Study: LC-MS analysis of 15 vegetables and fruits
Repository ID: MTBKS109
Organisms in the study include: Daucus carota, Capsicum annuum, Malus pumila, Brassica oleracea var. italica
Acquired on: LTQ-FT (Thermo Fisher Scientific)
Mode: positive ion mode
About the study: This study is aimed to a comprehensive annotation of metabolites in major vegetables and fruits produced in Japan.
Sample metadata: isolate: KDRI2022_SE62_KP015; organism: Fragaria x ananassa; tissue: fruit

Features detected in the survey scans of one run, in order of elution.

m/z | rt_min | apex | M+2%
839.154 | 67.21 | 6.3e3 | -
361.279 | 67.25 | 5.1e3 | -
748.642 | 67.31 | 1.6e4 | -
237.185 | 67.31 | 8.5e3 | -
421.260 | 67.31 | 6.7e3 | -
328.167 | 67.31 | 6.6e3 | -
411.197 | 67.31 | 5.9e3 | -
376.229 | 67.31 | 4.0e3 | -
413.232 | 67.37 | 5.5e3 | -
670.709 | 67.45 | 8.3e3 | -
964.825 | 67.51 | 1.4e4 | -
613.693 | 67.57 | 6.7e3 | -
751.763 | 67.64 | 6.8e3 | -
673.644 | 67.64 | 5.5e3 | -
254.102 | 67.64 | 4.9e3 | -
258.279 | 67.75 | 3.1e4 | -
340.230 | 67.75 | 2.4e4 | -
1124.117 | 67.75 | 9.0e3 | -
967.411 | 67.81 | 9.3e3 | -
676.600 | 67.92 | 7.6e3 | -
672.810 | 67.98 | 4.8e3 | -
1122.341 | 68.06 | 6.7e3 | -
313.222 | 68.06 | 4.5e3 | -
846.067 | 68.13 | 8.3e3 | -
675.324 | 68.13 | 5.5e3 | -
352.250 | 68.19 | 1.3e4 | -
411.194 | 68.19 | 6.8e3 | -
361.276 | 68.19 | 4.3e3 | -
408.280 | 68.19 | 4.0e3 | -
959.673 | 68.25 | 8.6e3 | -
271.209 | 68.25 | 5.1e3 | -
967.421 | 68.30 | 1.1e4 | -
1127.646 | 68.30 | 6.6e3 | -
325.212 | 68.36 | 6.5e3 | -
279.159 | 68.36 | 3.2e3 | -
325.256 | 68.40 | 6.3e3 | -
436.254 | 68.40 | 4.2e3 | -
583.254 | 68.52 | 3.9e4 | -
1125.864 | 68.60 | 6.6e3 | -
291.107 | 68.60 | 4.6e3 | -
